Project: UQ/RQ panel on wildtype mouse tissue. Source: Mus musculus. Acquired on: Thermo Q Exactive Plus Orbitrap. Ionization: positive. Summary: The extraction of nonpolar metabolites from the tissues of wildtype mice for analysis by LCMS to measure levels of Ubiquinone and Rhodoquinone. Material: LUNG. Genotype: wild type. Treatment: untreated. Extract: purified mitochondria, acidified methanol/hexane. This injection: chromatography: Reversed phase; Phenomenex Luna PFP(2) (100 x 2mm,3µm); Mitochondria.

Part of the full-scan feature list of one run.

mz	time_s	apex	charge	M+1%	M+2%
819.600	137	1.8e4	-	-	-
863.565	138	1.4e4	-	-	-
837.532	138	3.7e4	-	-	-
819.592	138	1.6e4	-	-	-
793.574	138	1.6e4	-	-	-
889.576	139	2.0e4	-	-	-
629.550	139	4.3e4	1	33	-
812.540	140	3.6e4	-	-	-
837.558	141	3.4e4	-	-	-
837.531	142	3.6e4	-	-	-
687.201	142	1.7e4	-	-	-
910.540	143	1.6e4	-	-	-
837.533	144	3.6e4	-	-	-
834.257	144	2.0e4	-	-	-
841.573	144	1.7e4	1	42	-
812.517	146	3.9e4	-	-	-
889.577	146	2.1e4	-	-	-
814.538	147	1.6e4	-	-	-
752.525	148	1.4e4	1	51	-
837.532	148	3.8e4	-	-	-
838.538	151	2.1e4	-	-	-
819.597	151	1.8e4	-	-	-
814.547	152	1.5e4	-	-	-
846.615	153	2.1e4	-	-	-
837.559	153	3.2e4	-	-	-
813.537	154	2.3e4	-	-	-
814.531	154	1.7e4	-	-	-
722.504	154	1.6e4	-	-	-
838.560	155	1.6e4	-	-	-
858.592	156	2.5e4	-	-	-
814.546	156	1.6e4	-	-	-
910.548	156	1.9e4	-	-	-
774.597	156	1.6e4	-	-	-
813.690	156	5.0e4	1	52	-
812.525	156	4.1e4	-	-	-
814.675	156	2.9e4	-	-	-
720.562	156	1.4e4	-	-	-
838.632	157	2.1e4	-	-	-
887.762	157	1.5e4	-	-	-
645.429	157	1.4e4	-	-	-
